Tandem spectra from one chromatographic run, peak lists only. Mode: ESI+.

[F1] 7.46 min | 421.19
421.1845 [100] 403.1760 [18] 389.1586 [12] 385.2067 [14] 375.1808 [14] 371.1458 [13] 361.1654 [14] 343.1527 [18] 329.1386 [14] 325.1806 [14] 325.1432 [16] 311.1646 [14] 311.1281 [13] 301.1434 [14] 297.1478 [16] 283.1335 [15] 255.1376 [15] 241.1230 [12] 213.1278 [12] 211.1123 [13] 203.1073 [13] 187.1116 [12] 171.1171 [14] 161.0964 [12] 159.0807 [13] 157.1012 [18] 135.0803 [12] 133.1012 [14] 121.1014 [13] 119.0855 [12] 109.0649 [16] 107.0856 [17] 105.0701 [12] 95.0855 [12] 93.0703 [14] 83.0494 [13]

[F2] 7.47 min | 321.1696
321.1684 [100] 303.1954 [9] 303.1593 [30] 289.1439 [13] 285.1487 [13] 275.1644 [16] 271.1334 [11] 261.1486 [18] 261.1120 [10] 257.1541 [14] 243.1381 [19] 243.1017 [9] 229.1227 [13] 215.1439 [15] 215.1076 [10] 201.1274 [13] 201.0907 [12] 187.1480 [9] 187.1120 [15] 177.0908 [10] 175.1112 [9] 173.1330 [11] 173.0962 [12] 171.1174 [12] 161.0961 [11] 159.1171 [10] 159.0805 [11] 157.1016 [9] 145.1013 [11] 133.1013 [10] 121.1015 [9] 119.0855 [9] 109.0649 [9] 107.0856 [10] 105.0700 [9] 95.0856 [10]

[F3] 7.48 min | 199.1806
199.1806 [100] 167.1068 [1] 167.0703 [1] 143.0859 [1] 139.1116 [1] 139.0754 [2] 125.0961 [1] 121.1015 [1] 117.1024 [6] 111.0807 [1] 107.0858 [1] 100.0758 [77] 93.0702 [1] 83.0857 [10]

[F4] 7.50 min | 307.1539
307.1536 [100] 289.1799 [42] 289.1434 [51] 275.1280 [29] 271.1694 [19] 261.1488 [30] 257.1174 [20] 247.1330 [67] 243.1381 [31] 233.1159 [19] 229.1225 [57] 215.1071 [30] 207.1372 [21] 201.1279 [35] 191.0704 [49] 189.1276 [19] 187.1118 [37] 183.1168 [20] 175.1118 [22] 173.1328 [25] 173.0963 [24] 171.1170 [19] 163.0751 [19] 161.0963 [25] 159.1172 [30] 159.0806 [20] 151.0755 [35] 149.0962 [28] 145.1012 [30] 133.1013 [24] 131.0857 [20] 123.0802 [20] 119.0859 [25] 109.1013 [30] 107.0856 [24] 99.0442 [25]

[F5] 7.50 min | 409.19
409.1874 [100] 391.1721 [45] 377.1597 [41] 373.1616 [32] 359.1484 [48] 345.1700 [35] 331.1543 [52] 317.1396 [32] 313.1441 [39] 299.1638 [32] 299.1271 [45] 289.1439 [31] 285.1489 [49] 271.1332 [48] 257.1166 [33] 253.1236 [37] 243.1373 [32] 229.1221 [35] 227.1077 [31] 225.1284 [40] 215.1075 [32] 201.1279 [36] 173.0963 [38] 161.0965 [31] 157.1010 [35] 149.0962 [35] 145.1016 [38] 143.0854 [32] 123.0805 [43] 121.0647 [34] 119.0857 [40] 109.0650 [41] 107.0856 [33] 105.0698 [33] 95.0855 [36] 83.0496 [32]

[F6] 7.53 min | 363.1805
363.1807 [100] 346.1598 [38] 345.2068 [19] 345.1700 [57] 331.1561 [29] 327.1595 [26] 317.1753 [33] 313.1429 [25] 303.1592 [22] 299.1640 [34] 285.1488 [37] 271.1674 [21] 271.1360 [20] 257.1536 [28] 257.1183 [20] 243.1380 [27] 239.1431 [22] 225.1280 [27] 211.1485 [21] 211.1127 [20] 201.1275 [19] 197.1330 [21] 183.1169 [21] 173.0965 [20] 171.1169 [21] 159.1172 [21] 159.0807 [19] 157.1015 [27] 147.1171 [20] 145.1015 [24] 133.1016 [20] 119.0859 [22] 109.1011 [19] 107.0856 [26] 105.0700 [20] 95.0856 [23]

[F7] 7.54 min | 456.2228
447.3460 [38] 439.1945 [41] 421.1832 [91] 407.1713 [88] 403.2128 [38] 403.1739 [42] 393.1919 [57] 389.1580 [100] 379.1755 [66] 375.1793 [53] 371.1890 [44] 371.1471 [48] 361.1651 [95] 347.1494 [59] 343.1542 [69] 329.1384 [61] 319.1537 [45] 315.1590 [46] 301.1430 [62] 287.1280 [59] 283.1333 [41] 241.1229 [37] 213.1274 [40] 203.1070 [59] 171.1169 [39] 165.0912 [37] 161.0971 [51] 157.1013 [41] 139.0754 [39] 135.0804 [46] 133.1015 [38] 123.0806 [38] 119.0857 [48] 109.0648 [40] 107.0857 [41] 95.0491 [42]

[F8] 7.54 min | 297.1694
297.1696 [71] 279.1591 [93] 267.1590 [60] 265.1427 [44] 265.1076 [41] 247.1328 [77] 237.1476 [41] 233.1540 [51] 229.1224 [51] 219.1381 [100] 219.1020 [52] 205.1227 [48] 205.0861 [66] 201.1274 [80] 191.1069 [47] 177.1273 [42] 177.0909 [42] 175.1484 [57] 173.1327 [64] 165.0911 [63] 163.0757 [44] 161.1328 [70] 159.1170 [42] 159.0805 [40] 153.0914 [42] 149.0965 [45] 145.1011 [41] 141.0548 [41] 135.0805 [50] 133.1013 [71] 131.0857 [41] 123.0805 [45] 121.1013 [45] 119.0855 [69] 107.0857 [55] 83.0493 [43]

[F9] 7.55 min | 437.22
405.1480 [50] 401.1971 [39] 359.1876 [40] 341.1759 [42] 313.1795 [53] 313.1433 [48] 299.1641 [43] 299.1281 [40] 271.1330 [45] 257.1175 [42] 255.1383 [39] 215.1076 [41] 194.1541 [47] 187.1119 [46] 171.1170 [59] 163.1121 [100] 161.0966 [55] 159.1166 [52] 159.0807 [39] 157.1015 [44] 149.0964 [48] 145.1011 [40] 135.0806 [39] 133.1012 [50] 131.0854 [46] 128.0706 [68] 123.0808 [57] 121.1013 [44] 119.0858 [55] 109.0650 [40] 107.0857 [73] 105.0703 [55] 95.0856 [48] 95.0493 [40] 93.0700 [42] 81.0702 [44]

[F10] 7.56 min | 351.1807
351.1801 [100] 333.1697 [85] 319.1541 [39] 315.1593 [43] 305.1747 [44] 301.1436 [36] 291.1592 [33] 287.1641 [47] 273.1486 [60] 259.1335 [42] 255.1383 [34] 245.1541 [45] 245.1171 [32] 241.1224 [35] 231.1376 [40] 231.1020 [37] 227.1440 [33] 217.1225 [35] 213.1273 [43] 203.1072 [35] 199.1118 [36] 191.1073 [36] 187.1121 [34] 173.0961 [32] 171.1171 [42] 161.0963 [35] 159.1171 [40] 157.1013 [36] 145.1016 [34] 135.0805 [34] 133.1012 [32] 119.0858 [39] 109.1013 [35] 109.0648 [32] 107.0857 [41] 105.0701 [32]

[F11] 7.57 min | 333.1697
333.1693 [100] 315.1967 [28] 315.1595 [54] 301.1454 [18] 301.1149 [40] 287.1646 [34] 283.1073 [55] 273.1490 [28] 269.1541 [30] 259.1075 [31] 255.1386 [30] 241.1591 [19] 241.1229 [20] 227.1434 [24] 227.1083 [19] 213.1271 [21] 209.1336 [18] 199.1123 [20] 185.1325 [21] 185.0967 [19] 173.0962 [18] 171.1170 [31] 159.1172 [18] 157.1014 [28] 145.1015 [24] 143.0857 [18] 137.0960 [19] 135.0805 [22] 133.1015 [25] 131.0856 [20] 121.1012 [24] 119.0856 [27] 109.0648 [21] 107.0857 [23] 95.0856 [19] 81.0702 [20]

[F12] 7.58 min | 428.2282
411.2021 [38] 411.1537 [38] 393.1959 [78] 393.1530 [43] 379.1785 [100] 379.1331 [47] 375.1807 [59] 361.1652 [86] 351.1807 [41] 351.1451 [41] 347.1870 [44] 347.1508 [38] 343.1542 [57] 333.1698 [78] 333.1328 [46] 329.1385 [34] 319.1543 [42] 319.1175 [38] 315.1589 [60] 305.1379 [31] 301.1438 [61] 297.1488 [38] 287.1645 [42] 287.1285 [41] 283.1321 [33] 273.1462 [43] 273.1125 [36] 259.1325 [38] 255.1393 [40] 241.1227 [39] 231.1016 [31] 227.1072 [32] 215.1074 [35] 157.1016 [32] 119.0854 [31] 107.0856 [32]

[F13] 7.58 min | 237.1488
237.1486 [100] 219.1382 [10] 205.1224 [9] 205.0851 [2] 193.1225 [5] 191.1432 [3] 191.1068 [2] 187.1118 [5] 177.1275 [16] 177.0913 [5] 163.1119 [7] 163.0757 [2] 161.0965 [2] 160.0690 [2] 159.1170 [8] 149.1326 [6] 149.0960 [3] 145.1013 [10] 135.1168 [6] 135.0806 [3] 133.1014 [4] 131.0853 [2] 125.0962 [19] 124.0884 [7] 123.0805 [36] 121.1013 [4] 119.0856 [2] 113.0598 [8] 109.0648 [4] 107.0856 [4] 105.0701 [3] 97.0649 [5] 95.0856 [3] 95.0492 [2] 93.0700 [8] 91.0543 [2]

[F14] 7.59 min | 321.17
321.1694 [100] 303.1952 [26] 303.1588 [69] 289.1439 [23] 285.1487 [28] 275.1643 [33] 271.1331 [20] 261.1481 [25] 257.1540 [34] 243.1379 [36] 229.1228 [27] 219.1372 [19] 215.1435 [27] 215.1069 [26] 201.1275 [22] 201.0913 [24] 187.1116 [26] 179.1064 [24] 177.0911 [19] 175.1121 [19] 173.1328 [21] 173.0965 [26] 171.1168 [22] 161.0961 [22] 159.1173 [24] 159.0807 [25] 157.1014 [20] 151.0755 [20] 145.1013 [31] 133.1012 [31] 123.0806 [19] 121.1014 [25] 119.0857 [27] 109.0649 [30] 107.0857 [26] 93.0699 [22]

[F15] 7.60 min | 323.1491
323.1485 [100] 305.1750 [42] 305.1382 [38] 291.1230 [39] 287.1644 [27] 277.1436 [25] 265.1431 [32] 263.1271 [29] 259.1689 [25] 245.1537 [26] 245.1174 [47] 231.1015 [44] 217.1228 [40] 203.1068 [43] 199.1118 [31] 189.0914 [29] 185.0961 [27] 179.1433 [34] 175.1118 [27] 171.1172 [25] 163.0755 [24] 161.0961 [28] 159.1172 [29] 157.1012 [36] 145.1014 [35] 133.1013 [28] 127.0753 [25] 123.0807 [25] 121.1012 [27] 119.0855 [29] 109.0650 [38] 107.0856 [31] 105.0701 [26] 95.0857 [26] 95.0493 [28] 93.0700 [24]

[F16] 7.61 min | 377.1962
377.1959 [100] 361.0276 [34] 359.1868 [74] 359.1482 [39] 345.1325 [32] 341.1749 [46] 331.1913 [41] 327.1596 [37] 317.1696 [37] 317.1422 [39] 313.1803 [53] 313.1432 [32] 299.1599 [39] 299.1327 [38] 285.1492 [37] 281.1534 [34] 271.1335 [34] 267.1385 [33] 257.1172 [41] 243.1381 [41] 239.1433 [33] 229.1234 [42] 225.1280 [34] 211.1126 [36] 171.1164 [41] 161.0955 [34] 157.1009 [35] 145.1009 [33] 135.0805 [37] 133.1013 [37] 123.0805 [31] 119.0855 [40] 109.0648 [33] 107.0859 [44] 105.0698 [37] 93.0700 [33]

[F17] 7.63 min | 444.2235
409.1842 [80] 395.1720 [100] 395.1308 [43] 377.1595 [93] 363.1809 [39] 363.1431 [58] 359.1466 [44] 349.1643 [68] 345.1338 [40] 335.1489 [51] 335.1119 [35] 331.1537 [74] 317.1383 [83] 303.1226 [51] 299.1266 [46] 289.1441 [47] 285.1485 [36] 275.1281 [39] 271.1332 [37] 257.1180 [46] 245.1182 [39] 243.1016 [38] 215.1068 [35] 203.1069 [42] 181.0859 [37] 173.0966 [48] 161.0963 [41] 159.1170 [42] 149.0964 [35] 145.1011 [41] 133.1014 [44] 121.1011 [38] 107.0854 [38] 105.0699 [38] 95.0857 [35] 95.0492 [36]

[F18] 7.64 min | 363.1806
363.1799 [100] 345.1702 [49] 331.1544 [32] 327.1592 [21] 317.1757 [29] 313.1433 [21] 303.1596 [24] 299.1643 [29] 285.1487 [29] 281.1543 [18] 271.1669 [25] 271.1333 [23] 267.1381 [20] 257.1527 [26] 257.1175 [18] 243.1378 [25] 229.1219 [21] 225.1281 [26] 215.1070 [21] 201.1276 [19] 199.1120 [19] 197.1322 [22] 183.1170 [20] 171.1169 [19] 169.1010 [23] 159.1167 [21] 157.1017 [25] 149.0961 [18] 145.1017 [19] 123.0809 [19] 119.0857 [21] 109.0650 [21] 107.0858 [20] 105.0702 [20] 95.0856 [20] 93.0701 [18]

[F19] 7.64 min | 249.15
232.0759 [100] 231.1380 [3] 222.0917 [4] 207.1378 [4] 207.0807 [18] 206.0966 [6] 204.0811 [13] 203.1430 [1] 203.0733 [2] 191.1066 [2] 189.1274 [3] 189.0885 [1] 182.0966 [37] 179.0856 [7] 178.0779 [4] 177.0696 [1] 175.1122 [1] 175.0752 [2] 165.0916 [2] 161.0960 [2] 153.0911 [4] 147.0805 [1] 146.0602 [3] 145.1014 [2] 141.0546 [2] 133.1011 [1] 128.0497 [1] 125.0962 [2] 123.0444 [2] 119.0858 [1] 111.0805 [5] 107.0856 [2] 105.0336 [23] 104.0496 [3] 95.0492 [47] 83.0858 [3]

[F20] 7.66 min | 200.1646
200.1646 [8] 183.1381 [21] 182.1542 [2] 165.1276 [44] 153.1273 [2] 147.1169 [61] 137.1326 [10] 135.1168 [4] 127.0753 [2] 123.1169 [17] 123.0805 [4] 121.1012 [14] 119.0856 [15] 111.0807 [1] 109.1011 [1] 109.0648 [2] 107.0856 [6] 105.0699 [14] 101.0597 [1] 99.0805 [9] 97.1012 [3] 97.0648 [8] 95.0856 [99] 93.0700 [5] 91.0543 [10] 85.0649 [52] 83.0857 [6] 83.0494 [2] 81.0701 [100] 79.0544 [6]

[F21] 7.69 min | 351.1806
351.1794 [100] 333.2059 [26] 333.1694 [49] 319.1547 [30] 315.1591 [33] 305.1743 [25] 301.1432 [29] 287.1643 [29] 273.1485 [46] 259.1331 [30] 255.1378 [25] 245.1532 [27] 241.1225 [28] 231.1383 [27] 227.1432 [26] 213.1279 [31] 203.1061 [26] 199.1117 [24] 189.1273 [29] 187.1121 [25] 185.1329 [25] 173.1328 [24] 173.0964 [25] 171.1169 [27] 161.0960 [24] 159.1170 [26] 157.1016 [27] 147.1167 [22] 145.1012 [35] 135.0810 [23] 133.1012 [30] 121.1014 [25] 119.0859 [31] 107.0857 [25] 105.0700 [26] 95.0858 [34]

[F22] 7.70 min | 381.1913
381.1910 [100] 363.1806 [82] 349.1646 [69] 345.1697 [55] 331.1544 [64] 321.1705 [48] 317.1756 [51] 303.1594 [65] 285.1487 [76] 271.1331 [54] 257.1537 [65] 243.1384 [58] 243.1026 [47] 229.1219 [68] 225.1287 [58] 211.1126 [47] 201.0910 [47] 187.1117 [47] 183.1163 [45] 173.0961 [49] 171.1170 [57] 161.0964 [55] 159.1170 [54] 157.1013 [77] 149.0963 [47] 145.1015 [53] 133.1015 [53] 123.0805 [53] 121.1013 [49] 119.0855 [63] 109.1012 [52] 109.0651 [49] 107.0856 [60] 97.0649 [45] 93.0699 [49] 81.0702 [59]

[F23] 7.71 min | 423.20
405.1913 [98] 391.1771 [84] 388.1821 [75] 387.1800 [56] 373.1656 [88] 345.1708 [97] 331.1538 [60] 327.1596 [100] 317.1754 [67] 313.1435 [74] 299.1645 [69] 299.1284 [58] 285.1489 [68] 271.1325 [56] 257.1534 [63] 243.1385 [56] 241.1225 [61] 225.1277 [87] 215.1075 [59] 183.1168 [76] 177.0909 [83] 173.0965 [60] 161.0965 [58] 159.1171 [57] 159.0809 [62] 157.1012 [86] 145.1014 [85] 133.1010 [87] 131.0855 [73] 121.1014 [67] 119.0855 [87] 109.1013 [62] 109.0650 [74] 107.0856 [100] 93.0700 [65] 81.0701 [61]

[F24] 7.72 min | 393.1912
393.1900 [100] 375.1800 [48] 361.1672 [29] 359.0280 [35] 357.1695 [24] 343.1545 [35] 329.1748 [36] 315.1591 [43] 301.1433 [30] 297.1488 [28] 269.1537 [37] 269.1185 [25] 255.1382 [28] 241.1229 [26] 229.1214 [23] 227.1433 [22] 227.1069 [25] 215.1075 [23] 199.1109 [24] 187.1116 [24] 173.0960 [23] 171.1172 [29] 161.0961 [22] 159.1170 [26] 157.1016 [33] 145.1013 [22] 143.0857 [23] 135.0808 [23] 133.1012 [24] 121.1009 [25] 121.0648 [24] 119.0856 [30] 109.0650 [26] 107.0858 [25] 100.1122 [47] 95.0857 [22]

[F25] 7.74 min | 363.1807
363.1800 [100] 345.2073 [19] 345.1702 [71] 331.1550 [24] 327.1595 [29] 317.1751 [27] 313.1434 [19] 303.1588 [23] 299.1644 [37] 285.1485 [38] 271.1686 [24] 271.1335 [20] 267.1379 [20] 257.1540 [32] 243.1388 [21] 239.1435 [21] 229.1225 [21] 225.1280 [24] 211.1129 [23] 199.1119 [21] 197.1327 [21] 173.1328 [18] 173.0960 [18] 171.1169 [22] 161.0964 [18] 159.1171 [24] 157.1016 [27] 147.0807 [19] 135.0807 [18] 133.1014 [22] 131.0858 [19] 119.0857 [22] 109.1013 [18] 109.0650 [22] 107.0855 [25] 83.0493 [21]

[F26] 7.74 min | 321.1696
321.1696 [100] 303.1951 [30] 303.1588 [51] 289.1437 [27] 285.1484 [25] 275.1645 [29] 261.1489 [30] 257.1539 [37] 243.1382 [46] 243.1017 [20] 229.1228 [30] 225.1283 [25] 215.1430 [28] 215.1072 [25] 201.1276 [29] 201.0914 [21] 197.1326 [23] 187.1116 [25] 183.1164 [20] 175.1120 [20] 173.1326 [27] 173.0963 [25] 171.1171 [21] 159.1168 [35] 159.0807 [20] 157.1016 [25] 145.1013 [25] 133.1011 [22] 131.0857 [21] 121.1015 [20] 119.0857 [26] 109.1012 [19] 109.0651 [23] 107.0856 [23] 95.0854 [24] 93.0700 [22]

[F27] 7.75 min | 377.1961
377.1962 [71] 359.1862 [21] 345.1703 [23] 331.1914 [13] 327.1603 [13] 317.1412 [12] 313.1797 [17] 299.1643 [23] 299.1278 [13] 285.1489 [14] 281.1536 [12] 253.1405 [19] 239.1431 [12] 229.1226 [12] 225.1278 [14] 211.1123 [18] 197.1326 [12] 183.1169 [13] 175.1117 [23] 171.1166 [14] 171.0654 [17] 161.0963 [18] 157.1013 [14] 149.0961 [11] 147.0804 [14] 145.1016 [12] 139.0756 [12] 135.0809 [12] 133.1012 [23] 123.0802 [12] 119.0858 [15] 109.0647 [13] 107.0856 [13] 105.0699 [12] 95.0857 [12] 81.0701 [100]

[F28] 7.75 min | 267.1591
267.1595 [100] 249.1483 [44] 235.1330 [94] 231.1372 [13] 221.1532 [14] 217.1224 [49] 207.1380 [99] 207.1019 [23] 193.1223 [37] 193.0866 [14] 189.1275 [37] 189.0914 [17] 175.1117 [26] 175.0753 [16] 171.1170 [15] 165.0910 [18] 163.1120 [14] 161.0961 [20] 151.1121 [17] 151.0753 [17] 147.1170 [20] 147.0805 [18] 139.0753 [14] 133.1013 [23] 123.0806 [20] 121.1015 [14] 119.0856 [22] 111.0806 [12] 109.0647 [15] 107.0855 [18] 105.0700 [15] 97.0648 [26] 95.0855 [20] 95.0491 [12] 93.0700 [20] 81.0699 [13]

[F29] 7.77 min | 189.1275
189.1275 [100] 174.1040 [8] 171.1170 [51] 171.0808 [3] 161.1327 [3] 161.0963 [6] 161.0603 [2] 159.1170 [9] 159.0801 [3] 157.0651 [1] 156.0935 [22] 147.1169 [33] 147.0803 [8] 145.1012 [24] 143.0857 [9] 141.0699 [2] 133.1012 [8] 133.0649 [8] 131.0857 [6] 130.0778 [3] 129.0695 [4] 128.0620 [2] 121.1015 [1] 119.0857 [22] 117.0702 [4] 115.0544 [1] 109.0648 [1] 107.0855 [3] 105.0700 [12] 95.0854 [2] 95.0490 [1] 93.0699 [3] 91.0545 [5] 83.0490 [1] 81.0700 [3] 79.0547 [2]

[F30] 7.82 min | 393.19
393.1908 [100] 375.1806 [52] 361.1673 [36] 343.1542 [22] 329.1761 [27] 315.1603 [47] 301.1441 [26] 297.1498 [29] 287.1650 [30] 283.1335 [31] 269.1544 [34] 255.1386 [30] 241.1231 [23] 227.1427 [27] 227.1073 [22] 215.1071 [22] 199.1123 [28] 197.1333 [22] 187.1117 [24] 173.0960 [25] 171.1171 [32] 163.0759 [23] 159.1175 [24] 157.1017 [22] 145.1017 [22] 133.1011 [23] 131.0858 [24] 121.1011 [23] 121.0644 [23] 119.0854 [28] 109.0651 [22] 107.0853 [27] 105.0701 [25] 95.0854 [26] 95.0492 [24] 81.0701 [26]

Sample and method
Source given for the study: environmental samples
Acquired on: Q Exactive
Material: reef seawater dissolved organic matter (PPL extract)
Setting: coral reef, Moorea
Extract: solid-phase extraction (PPL)
Data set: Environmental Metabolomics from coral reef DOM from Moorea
